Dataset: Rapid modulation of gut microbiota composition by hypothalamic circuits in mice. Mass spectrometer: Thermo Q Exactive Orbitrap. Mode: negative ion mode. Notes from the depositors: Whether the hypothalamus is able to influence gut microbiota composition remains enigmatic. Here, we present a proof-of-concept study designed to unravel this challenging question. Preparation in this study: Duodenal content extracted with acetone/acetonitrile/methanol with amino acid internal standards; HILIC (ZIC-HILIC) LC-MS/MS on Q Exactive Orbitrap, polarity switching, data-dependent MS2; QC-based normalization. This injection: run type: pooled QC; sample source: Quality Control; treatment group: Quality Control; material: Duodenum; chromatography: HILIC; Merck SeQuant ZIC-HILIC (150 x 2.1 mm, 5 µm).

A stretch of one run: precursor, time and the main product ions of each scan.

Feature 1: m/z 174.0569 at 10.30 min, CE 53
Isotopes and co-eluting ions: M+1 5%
# m/z (Th),rel. int.
91.9930,1.000
144.0470,0.589
155.9485,0.570
174.0573,0.558

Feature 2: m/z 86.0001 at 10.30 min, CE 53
# m/z (Th),rel. int.
52.6919,0.120
81.7050,0.124
86.0002,1.000

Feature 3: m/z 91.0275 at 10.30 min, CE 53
# m/z (Th),rel. int.
63.1613,1.000

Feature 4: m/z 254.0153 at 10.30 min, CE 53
# m/z (Th),rel. int.
61.9884,1.000
75.9935,0.073
91.9910,0.167
119.8929,0.079
123.8395,0.075
124.8989,0.081
203.9454,0.083

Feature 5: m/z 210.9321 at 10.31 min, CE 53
# m/z (Th),rel. int.
54.0865,0.477
60.3674,0.515
63.3865,0.535
65.0746,0.506
91.9923,1.000
128.2801,0.517
177.6868,0.573

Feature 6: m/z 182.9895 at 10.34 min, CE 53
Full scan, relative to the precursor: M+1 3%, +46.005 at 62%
# m/z (Th),rel. int.
68.9959,1.000
112.9872,0.240

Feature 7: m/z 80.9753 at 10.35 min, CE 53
# m/z (Th),rel. int.
53.5955,1.000
59.0459,0.977
65.8443,0.920

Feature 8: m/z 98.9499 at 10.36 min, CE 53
# m/z (Th),rel. int.
82.9547,0.237
83.8931,0.036
93.9300,0.039
98.9502,1.000

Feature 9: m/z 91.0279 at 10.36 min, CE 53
# m/z (Th),rel. int.
52.4282,0.924
57.2231,0.899
61.3773,0.915
65.4894,1.000
78.9165,0.843
79.1518,0.945

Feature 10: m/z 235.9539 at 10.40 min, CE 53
# m/z (Th),rel. int.
61.9883,1.000

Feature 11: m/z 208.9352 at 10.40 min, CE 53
# m/z (Th),rel. int.
50.5331,0.675
63.6824,1.000
63.7142,0.791
64.1659,0.793
80.4475,0.934
82.8611,0.790
93.1594,0.924
159.0744,0.948
199.7544,0.812
200.9921,0.821

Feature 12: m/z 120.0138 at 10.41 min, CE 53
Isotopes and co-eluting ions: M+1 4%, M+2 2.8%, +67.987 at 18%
# m/z (Th),rel. int.
50.2788,0.440
52.2915,0.441
61.9883,1.000
62.2605,0.445
73.6760,0.445
74.5034,0.526

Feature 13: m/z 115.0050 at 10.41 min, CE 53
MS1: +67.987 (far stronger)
# m/z (Th),rel. int.
61.2288,0.547
71.0141,0.886
76.0115,0.612
85.6122,0.609
91.9902,1.000

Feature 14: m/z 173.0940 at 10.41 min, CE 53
# m/z (Th),rel. int.
76.9703,0.376
91.9897,0.082
94.9819,0.064
115.9812,0.074
116.0727,0.090
132.1055,0.072
154.9486,1.000
160.8794,0.074

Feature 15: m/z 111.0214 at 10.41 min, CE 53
# m/z (Th),rel. int.
54.5965,0.430
75.2938,0.503
78.9596,0.493
107.8627,0.484
111.0213,1.000

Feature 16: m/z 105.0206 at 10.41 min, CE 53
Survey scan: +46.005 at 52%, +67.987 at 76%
# m/z (Th),rel. int.
57.5515,0.256
59.0137,1.000
60.4552,0.264
70.5082,0.249
72.6457,0.263
78.7199,0.232
82.5450,0.244
86.8323,0.236
102.7156,0.255
105.0206,0.428

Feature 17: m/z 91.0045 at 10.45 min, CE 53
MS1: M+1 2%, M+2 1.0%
# m/z (Th),rel. int.
57.9966,0.756
78.0386,0.872
85.6984,1.000
87.6149,0.933

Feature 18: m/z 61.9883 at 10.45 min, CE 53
# m/z (Th),rel. int.
61.9884,1.000

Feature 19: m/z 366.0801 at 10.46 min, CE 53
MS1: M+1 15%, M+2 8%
# m/z (Th),rel. int.
74.0250,0.337
91.9894,0.415
91.9939,0.227
99.0574,0.338
128.0361,0.259
143.0468,0.309
246.1839,0.236
366.0806,1.000

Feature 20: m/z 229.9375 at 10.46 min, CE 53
# m/z (Th),rel. int.
68.9959,1.000
69.9993,0.414
97.9322,0.490
101.9450,0.150
107.9752,0.130
112.9872,0.252
210.0043,0.124

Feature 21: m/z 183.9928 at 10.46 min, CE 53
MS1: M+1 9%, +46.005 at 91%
# m/z (Th),rel. int.
68.9958,1.000
69.9993,0.579
91.9905,0.168
113.9905,0.210
136.9386,0.136

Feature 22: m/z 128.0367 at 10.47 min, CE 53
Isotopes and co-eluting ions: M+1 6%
# m/z (Th),rel. int.
59.3523,0.335
60.1665,0.320
61.7902,0.352
74.1767,0.432
84.9438,1.000
86.3107,0.490

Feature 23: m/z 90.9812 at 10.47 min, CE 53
# m/z (Th),rel. int.
58.6179,1.000
77.9457,0.830
78.8100,0.846
83.4328,0.885
83.9399,0.859

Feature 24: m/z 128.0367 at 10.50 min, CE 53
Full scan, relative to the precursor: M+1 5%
# m/z (Th),rel. int.
54.9904,0.053
82.0303,0.068
95.0325,0.069
128.0368,1.000

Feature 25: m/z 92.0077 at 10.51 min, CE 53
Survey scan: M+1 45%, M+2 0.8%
# m/z (Th),rel. int.
51.7101,0.691
58.8125,0.636
63.6265,0.739
64.0839,0.865
68.0227,0.680
69.4753,1.000
74.0258,0.710

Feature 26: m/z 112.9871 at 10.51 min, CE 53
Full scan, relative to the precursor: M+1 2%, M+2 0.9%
# m/z (Th),rel. int.
68.9959,1.000

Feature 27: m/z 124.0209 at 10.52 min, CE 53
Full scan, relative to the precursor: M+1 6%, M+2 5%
# m/z (Th),rel. int.
70.1667,0.760
80.1331,0.856
91.4167,0.775
91.9934,1.000
104.3519,0.813
104.9954,0.902
108.5135,0.888

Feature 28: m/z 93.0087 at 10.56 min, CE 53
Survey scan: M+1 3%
# m/z (Th),rel. int.
54.7003,0.288
59.3102,0.401
60.3866,0.305
65.0146,1.000
83.6344,0.379
85.4848,0.376
93.0100,0.761

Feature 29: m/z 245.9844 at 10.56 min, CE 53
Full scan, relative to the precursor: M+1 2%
# m/z (Th),rel. int.
61.9884,1.000

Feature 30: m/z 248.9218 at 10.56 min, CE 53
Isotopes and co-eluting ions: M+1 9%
# m/z (Th),rel. int.
61.9885,0.249
91.9901,0.280
91.9950,0.164
99.9270,1.000
176.0817,0.183

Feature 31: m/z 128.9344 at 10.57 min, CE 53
# m/z (Th),rel. int.
61.8382,0.288
84.9437,1.000
87.7296,0.274

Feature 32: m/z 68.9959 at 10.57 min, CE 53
# m/z (Th),rel. int.
57.5947,1.000

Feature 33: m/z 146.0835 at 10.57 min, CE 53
# m/z (Th),rel. int.
59.0138,1.000
61.9882,0.742
91.9932,0.636
96.7843,0.760
97.1395,0.601
116.5700,0.699
122.5967,0.661
139.5380,0.596

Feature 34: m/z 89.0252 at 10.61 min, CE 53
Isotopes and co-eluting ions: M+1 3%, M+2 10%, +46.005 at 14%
# m/z (Th),rel. int.
58.2252,0.025
63.1838,0.025
66.7332,0.027
72.9933,0.024
73.4930,0.027
76.6569,0.028
76.7379,0.024
83.0711,0.025
86.7115,0.031
89.0252,1.000

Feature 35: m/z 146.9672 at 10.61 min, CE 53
# m/z (Th),rel. int.
61.9883,1.000
91.9903,0.057

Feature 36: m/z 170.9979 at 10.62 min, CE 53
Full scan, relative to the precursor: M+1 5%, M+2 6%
# m/z (Th),rel. int.
55.6360,0.058
59.0140,0.053
59.8819,0.046
74.1615,0.056
76.1174,0.052
80.9656,1.000
92.8242,0.058

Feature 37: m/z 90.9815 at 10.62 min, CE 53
# m/z (Th),rel. int.
51.8970,0.867
54.0430,0.823
58.0717,0.783
60.9257,0.721
64.9506,0.855
64.9722,0.939
78.8791,0.980
88.0258,0.842
88.0830,0.867
88.0882,1.000

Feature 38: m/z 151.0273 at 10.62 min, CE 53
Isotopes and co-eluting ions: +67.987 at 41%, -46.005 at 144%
# m/z (Th),rel. int.
51.0657,0.424
91.9887,0.868
91.9936,0.693
108.0219,0.796
151.0273,1.000

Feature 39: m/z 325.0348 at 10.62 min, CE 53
# m/z (Th),rel. int.
59.0787,0.249
80.9656,1.000
91.9888,0.662
91.9943,0.589
111.0215,0.734
219.8951,0.386
236.8380,0.368
292.1020,0.382

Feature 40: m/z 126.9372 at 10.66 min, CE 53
# m/z (Th),rel. int.
82.9465,1.000
91.9927,0.453
97.0706,0.206

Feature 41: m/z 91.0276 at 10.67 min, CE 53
# m/z (Th),rel. int.
50.6841,0.835
50.6868,0.777
50.9784,0.777
53.4092,0.796
55.2269,0.922
55.4251,0.936
58.4534,0.910
58.8844,0.871
70.1840,1.000

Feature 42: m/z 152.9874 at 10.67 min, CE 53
# m/z (Th),rel. int.
59.0140,0.543
65.8913,0.223
78.9597,1.000
89.0042,0.230
91.9909,0.286
98.0747,0.251

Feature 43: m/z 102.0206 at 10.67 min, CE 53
# m/z (Th),rel. int.
54.2468,0.791
62.4319,0.971
70.1278,0.943
71.5169,1.000
78.6121,0.908
83.0086,0.914
83.6225,0.919
86.7125,0.861

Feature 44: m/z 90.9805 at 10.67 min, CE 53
# m/z (Th),rel. int.
63.1389,0.840
74.9745,0.989
80.0082,1.000

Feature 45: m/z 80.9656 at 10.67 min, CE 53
# m/z (Th),rel. int.
52.0399,0.085
54.0020,0.069
60.0484,0.081
60.9760,0.089
68.0673,0.080
80.9655,1.000

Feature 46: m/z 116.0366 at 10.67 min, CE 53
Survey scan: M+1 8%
# m/z (Th),rel. int.
57.9359,0.389
65.0341,0.374
91.9889,1.000
91.9943,0.608
98.0248,0.454

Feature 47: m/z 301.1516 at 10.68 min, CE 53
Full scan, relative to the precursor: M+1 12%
# m/z (Th),rel. int.
71.0835,0.320
91.9930,1.000
101.0735,0.404
143.0242,0.374
179.8545,0.408
193.8261,0.426
246.9184,0.372
251.2013,0.400
265.1335,0.401

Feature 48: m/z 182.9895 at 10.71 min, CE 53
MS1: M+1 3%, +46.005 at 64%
# m/z (Th),rel. int.
68.9959,1.000
112.9871,0.272

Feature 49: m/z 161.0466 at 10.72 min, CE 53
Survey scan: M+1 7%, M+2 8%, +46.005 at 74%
# m/z (Th),rel. int.
56.0603,0.700
62.9645,0.687
90.0515,0.697
91.9899,1.000
117.0760,0.872

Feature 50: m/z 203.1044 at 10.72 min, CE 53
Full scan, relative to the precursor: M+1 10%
# m/z (Th),rel. int.
116.0735,1.000
124.0164,0.527
174.0209,0.636
191.8039,0.638

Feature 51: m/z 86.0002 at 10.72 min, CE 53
# m/z (Th),rel. int.
62.6375,0.168
80.7733,0.190
86.0004,1.000

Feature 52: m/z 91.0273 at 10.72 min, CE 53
# m/z (Th),rel. int.
51.4534,0.915
57.4313,0.793
65.8295,0.860
67.2664,0.817
77.9511,1.000

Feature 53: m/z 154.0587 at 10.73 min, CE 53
# m/z (Th),rel. int.
54.4693,0.411
60.3939,0.449
64.3978,0.522
65.1465,0.431
91.9890,0.972
91.9948,1.000
97.3692,0.594
111.8914,0.509

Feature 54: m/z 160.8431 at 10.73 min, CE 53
# m/z (Th),rel. int.
61.1153,0.747
64.1937,0.878
66.3813,0.712
75.0921,0.788
91.9910,1.000
110.3636,0.879
152.5360,0.858

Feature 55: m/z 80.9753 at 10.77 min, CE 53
# m/z (Th),rel. int.
80.9657,1.000

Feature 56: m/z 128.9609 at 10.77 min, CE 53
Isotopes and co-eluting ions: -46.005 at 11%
# m/z (Th),rel. int.
57.3551,0.235
60.0084,0.246
73.8983,0.267
84.9437,1.000
103.4092,0.248

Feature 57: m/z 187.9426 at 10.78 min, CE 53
# m/z (Th),rel. int.
59.7222,0.880
62.4583,0.852
70.8169,0.841
72.9850,0.812
83.0267,1.000
164.9121,0.872

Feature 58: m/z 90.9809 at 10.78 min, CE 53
# m/z (Th),rel. int.
60.2362,0.986
61.3910,1.000
63.9758,0.904
67.8319,0.962

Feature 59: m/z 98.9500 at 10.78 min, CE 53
# m/z (Th),rel. int.
54.1656,0.043
60.7539,0.050
61.4977,0.042
64.3384,0.041
65.7482,0.052
82.9550,0.186
91.9904,0.055
98.9502,1.000

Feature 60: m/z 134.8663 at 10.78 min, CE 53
# m/z (Th),rel. int.
65.0146,0.540
75.0091,0.421
89.0248,0.128
92.0263,1.000
134.8666,0.620

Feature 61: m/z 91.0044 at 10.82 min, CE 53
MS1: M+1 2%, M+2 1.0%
# m/z (Th),rel. int.
51.6622,0.758
58.1072,0.907
65.3664,1.000
83.0077,0.997

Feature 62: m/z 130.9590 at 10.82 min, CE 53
# m/z (Th),rel. int.
50.1697,0.308
51.7204,0.319
60.7280,0.362
62.5168,0.464
68.3472,0.343
75.5004,0.379
82.7731,0.323
91.9904,1.000
106.7976,0.368
129.0140,0.394

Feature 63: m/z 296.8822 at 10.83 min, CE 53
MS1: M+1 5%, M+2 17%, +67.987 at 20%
# m/z (Th),rel. int.
54.0820,0.277
90.1043,0.313
91.9893,1.000
91.9945,0.382
111.0803,0.313
188.7929,0.385
189.9562,0.341
233.2104,0.345
243.8108,0.405

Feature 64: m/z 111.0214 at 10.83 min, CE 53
# m/z (Th),rel. int.
57.7099,0.500
59.6180,0.515
86.7166,0.511
91.9934,0.615
92.6458,0.613
94.3137,0.495
111.0213,1.000

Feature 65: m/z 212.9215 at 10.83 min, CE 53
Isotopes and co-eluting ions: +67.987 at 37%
# m/z (Th),rel. int.
50.4405,0.812
51.5823,0.794
59.7598,0.927
85.6379,0.806
99.3847,0.845
103.9262,0.904
123.7323,0.975
132.8493,0.870
136.2733,0.958
180.5940,1.000

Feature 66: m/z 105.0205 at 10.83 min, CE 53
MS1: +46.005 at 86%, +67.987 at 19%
# m/z (Th),rel. int.
53.1616,0.384
55.1996,0.427
56.3193,0.400
59.0139,1.000
59.4425,0.400
71.3069,0.434
91.9896,0.597

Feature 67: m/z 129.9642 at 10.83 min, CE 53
# m/z (Th),rel. int.
65.4101,0.548
70.5615,0.607
88.0408,1.000
102.0073,0.624

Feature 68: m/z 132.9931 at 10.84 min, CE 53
# m/z (Th),rel. int.
52.0067,0.202
53.9377,0.162
68.9959,0.782
71.0140,1.000
106.0612,0.288
115.0050,0.998
119.1120,0.214

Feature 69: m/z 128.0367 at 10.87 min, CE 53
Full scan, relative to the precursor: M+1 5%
# m/z (Th),rel. int.
63.5613,0.053
63.7899,0.050
72.0684,0.056
128.0369,1.000

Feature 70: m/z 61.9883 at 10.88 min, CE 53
# m/z (Th),rel. int.
61.9883,1.000

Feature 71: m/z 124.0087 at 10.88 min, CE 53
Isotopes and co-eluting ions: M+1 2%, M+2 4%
# m/z (Th),rel. int.
79.9577,1.000
124.0087,0.355

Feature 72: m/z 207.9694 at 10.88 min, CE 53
# m/z (Th),rel. int.
79.9578,1.000
124.0089,0.322

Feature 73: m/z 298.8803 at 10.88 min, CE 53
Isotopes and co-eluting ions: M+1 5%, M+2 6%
# m/z (Th),rel. int.
72.5762,0.828
73.8785,0.833
81.9108,0.975
241.5125,1.000
278.7760,0.995

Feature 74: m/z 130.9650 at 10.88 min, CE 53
# m/z (Th),rel. int.
51.0271,0.223
57.4714,0.217
76.7525,0.224
90.2677,0.244
91.9927,1.000
103.8288,0.292
107.6971,0.240

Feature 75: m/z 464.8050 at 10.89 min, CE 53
# m/z (Th),rel. int.
51.6159,0.697
51.6657,0.652
57.1253,0.673
66.6458,0.780
68.6059,0.659
88.1737,0.917
124.0946,0.824
228.0862,0.789
238.8300,0.792
292.6325,1.000

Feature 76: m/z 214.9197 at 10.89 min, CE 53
# m/z (Th),rel. int.
58.7881,0.401
91.9911,1.000
140.7200,0.532
169.7631,0.505
186.8022,0.520
212.1254,0.497

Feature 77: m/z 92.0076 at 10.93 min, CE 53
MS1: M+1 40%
# m/z (Th),rel. int.
54.4292,0.892
58.2643,0.838
65.5713,0.802
71.3229,0.935
83.8893,1.000

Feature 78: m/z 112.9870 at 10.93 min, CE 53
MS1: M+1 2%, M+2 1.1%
# m/z (Th),rel. int.
68.9958,1.000
112.9870,0.051

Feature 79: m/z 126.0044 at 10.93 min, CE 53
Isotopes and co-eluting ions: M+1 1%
# m/z (Th),rel. int.
81.9536,1.000
81.9613,0.151
126.0047,0.335

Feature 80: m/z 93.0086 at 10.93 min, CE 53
# m/z (Th),rel. int.
59.0416,0.689
65.0146,1.000
74.0973,0.738
93.0099,0.889

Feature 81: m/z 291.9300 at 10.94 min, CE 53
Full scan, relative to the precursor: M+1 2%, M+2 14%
# m/z (Th),rel. int.
79.9578,1.000
124.0088,0.379

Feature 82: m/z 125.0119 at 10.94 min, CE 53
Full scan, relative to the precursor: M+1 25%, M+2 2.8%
# m/z (Th),rel. int.
79.9578,1.000
80.9573,0.298
125.0132,0.253

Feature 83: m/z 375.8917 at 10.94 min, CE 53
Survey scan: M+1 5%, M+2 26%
# m/z (Th),rel. int.
79.9578,1.000
124.0088,0.433

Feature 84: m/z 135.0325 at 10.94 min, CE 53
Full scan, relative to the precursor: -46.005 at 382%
# m/z (Th),rel. int.
53.9142,0.100
54.0771,0.110
65.0146,0.356
92.0263,1.000
135.0330,0.434

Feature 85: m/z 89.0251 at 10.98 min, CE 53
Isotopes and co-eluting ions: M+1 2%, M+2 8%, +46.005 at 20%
# m/z (Th),rel. int.
53.1697,0.024
60.1953,0.029
62.5856,0.027
62.5890,0.025
86.6963,0.031
87.3472,0.031
89.0252,1.000

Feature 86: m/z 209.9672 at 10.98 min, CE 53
# m/z (Th),rel. int.
79.9577,1.000
81.9536,0.592
124.0085,0.339
126.0046,0.170
197.2003,0.042

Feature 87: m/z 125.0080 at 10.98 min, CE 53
# m/z (Th),rel. int.
79.9578,1.000
80.9573,0.273

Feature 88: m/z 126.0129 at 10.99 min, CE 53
# m/z (Th),rel. int.
81.9537,1.000
81.9613,0.150
126.0133,0.053

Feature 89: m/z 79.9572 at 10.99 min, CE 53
# m/z (Th),rel. int.
60.5797,0.302
64.9653,0.293
65.6906,0.264
74.5117,0.358
79.9579,1.000

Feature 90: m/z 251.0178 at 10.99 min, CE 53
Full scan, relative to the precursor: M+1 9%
# m/z (Th),rel. int.
79.9577,1.000
81.9536,0.738
91.9924,0.166
124.0090,0.305
126.0047,0.359
156.8171,0.103
203.9876,0.106

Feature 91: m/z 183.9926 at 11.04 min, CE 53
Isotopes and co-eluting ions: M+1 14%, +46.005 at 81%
# m/z (Th),rel. int.
68.9958,1.000
69.9993,0.609
79.9581,0.127
91.9364,0.122
91.9917,0.227
108.9310,0.141
112.9871,0.148
113.9902,0.186
175.9645,0.149

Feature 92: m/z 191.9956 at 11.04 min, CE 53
# m/z (Th),rel. int.
79.9578,1.000
91.9881,0.145
91.9940,0.160
124.0088,0.252

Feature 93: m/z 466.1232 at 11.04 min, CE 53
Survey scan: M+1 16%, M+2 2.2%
# m/z (Th),rel. int.
79.9578,1.000
124.0088,0.339

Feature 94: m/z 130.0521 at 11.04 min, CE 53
# m/z (Th),rel. int.
54.4726,0.711
56.4295,0.728
68.1889,0.738
73.6036,0.766
80.8082,0.814
85.1571,0.865
96.6169,0.779
119.8258,0.974
130.0528,1.000

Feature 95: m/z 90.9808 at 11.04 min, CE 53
# m/z (Th),rel. int.
70.6562,1.000
79.6725,0.969
80.2395,0.906
83.3636,0.970
89.2414,0.945

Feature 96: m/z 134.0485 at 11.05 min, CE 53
# m/z (Th),rel. int.
58.9410,0.257
78.0220,0.313
91.9936,0.365
134.0489,1.000

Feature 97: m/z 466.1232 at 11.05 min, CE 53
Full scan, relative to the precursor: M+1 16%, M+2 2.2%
# m/z (Th),rel. int.
79.9578,1.000
91.9902,0.168
109.1093,0.042
124.0088,0.193
125.0122,0.076
127.9624,0.042
142.9389,0.042
403.9234,0.046
430.2980,0.049

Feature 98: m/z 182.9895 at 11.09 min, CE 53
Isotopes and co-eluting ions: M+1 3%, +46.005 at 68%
# m/z (Th),rel. int.
68.9959,1.000
112.9871,0.272

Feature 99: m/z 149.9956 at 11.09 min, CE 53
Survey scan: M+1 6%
# m/z (Th),rel. int.
85.8452,0.553
124.4536,0.484
149.9954,1.000

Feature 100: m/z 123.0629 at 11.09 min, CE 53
# m/z (Th),rel. int.
75.0131,0.602
77.0289,1.000
91.9923,0.150
117.9870,0.040
123.0632,0.361

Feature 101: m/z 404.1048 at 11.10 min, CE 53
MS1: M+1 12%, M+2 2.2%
# m/z (Th),rel. int.
61.9884,1.000

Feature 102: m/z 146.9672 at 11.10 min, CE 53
# m/z (Th),rel. int.
61.9883,1.000
66.5746,0.042
80.7216,0.048
102.3271,0.061
103.0200,0.051

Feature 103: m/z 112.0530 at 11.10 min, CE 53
# m/z (Th),rel. int.
51.3361,0.247
79.2708,0.266
80.0734,0.245
80.1354,0.256
91.9902,1.000
94.4788,0.308
112.0530,0.797

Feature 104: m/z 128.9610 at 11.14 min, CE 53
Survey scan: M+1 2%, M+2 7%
# m/z (Th),rel. int.
84.9438,1.000
111.8790,0.143
120.0288,0.144

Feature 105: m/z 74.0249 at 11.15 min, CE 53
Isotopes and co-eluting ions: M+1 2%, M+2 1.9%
# m/z (Th),rel. int.
55.3162,0.165
74.0250,1.000

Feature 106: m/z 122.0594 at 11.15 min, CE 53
# m/z (Th),rel. int.
63.9418,0.259
75.0091,0.257
75.0132,0.623
76.0256,0.760
77.0289,1.000
94.0306,0.372

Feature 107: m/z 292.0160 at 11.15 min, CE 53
# m/z (Th),rel. int.
72.0093,0.543
74.0251,0.804
91.9877,0.709
91.9930,1.000
118.0523,0.955
137.8412,0.362
138.8260,0.319
168.1843,0.345

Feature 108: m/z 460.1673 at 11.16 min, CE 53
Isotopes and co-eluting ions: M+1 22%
# m/z (Th),rel. int.
58.8982,0.307
72.0094,0.714
74.0251,1.000
118.0523,0.576
320.8957,0.345

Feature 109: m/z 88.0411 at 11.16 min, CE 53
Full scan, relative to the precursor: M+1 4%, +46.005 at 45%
# m/z (Th),rel. int.
59.0589,0.044
70.0362,0.044
72.9975,0.042
88.0411,1.000

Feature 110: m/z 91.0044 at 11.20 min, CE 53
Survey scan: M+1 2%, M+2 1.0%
# m/z (Th),rel. int.
59.2389,0.891
59.4194,1.000

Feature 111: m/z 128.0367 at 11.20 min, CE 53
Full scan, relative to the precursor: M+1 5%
# m/z (Th),rel. int.
61.9884,0.174
88.0411,1.000

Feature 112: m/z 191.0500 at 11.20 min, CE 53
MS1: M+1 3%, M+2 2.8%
# m/z (Th),rel. int.
55.8960,0.321
75.0130,0.461
77.0288,0.869
91.9916,0.489
123.0627,1.000
141.0395,0.488

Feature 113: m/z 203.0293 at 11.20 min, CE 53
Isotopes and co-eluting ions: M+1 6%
# m/z (Th),rel. int.
60.5901,0.070
61.9883,1.000
91.9903,0.107
117.5085,0.075
172.7362,0.094
196.3516,0.074

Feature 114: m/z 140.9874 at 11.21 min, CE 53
# m/z (Th),rel. int.
52.6552,0.872
82.1621,0.865
91.9904,1.000
102.2931,0.860

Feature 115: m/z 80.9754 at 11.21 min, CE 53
# m/z (Th),rel. int.
52.1669,0.889
52.4165,0.757
53.5365,0.835
57.1101,0.891
59.1901,1.000
71.1917,0.932

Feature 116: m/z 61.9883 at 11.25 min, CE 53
# m/z (Th),rel. int.
61.9884,1.000

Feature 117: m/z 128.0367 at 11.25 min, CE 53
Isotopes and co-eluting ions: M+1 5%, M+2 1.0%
# m/z (Th),rel. int.
51.1872,0.056
55.6237,0.054
91.9926,0.148
96.7099,0.070
107.6968,0.069
128.0369,1.000

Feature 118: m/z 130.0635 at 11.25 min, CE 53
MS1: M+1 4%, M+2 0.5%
# m/z (Th),rel. int.
68.1020,0.051
77.9981,0.057
78.8919,0.050
88.0411,0.620
89.0444,1.000
91.9924,0.113
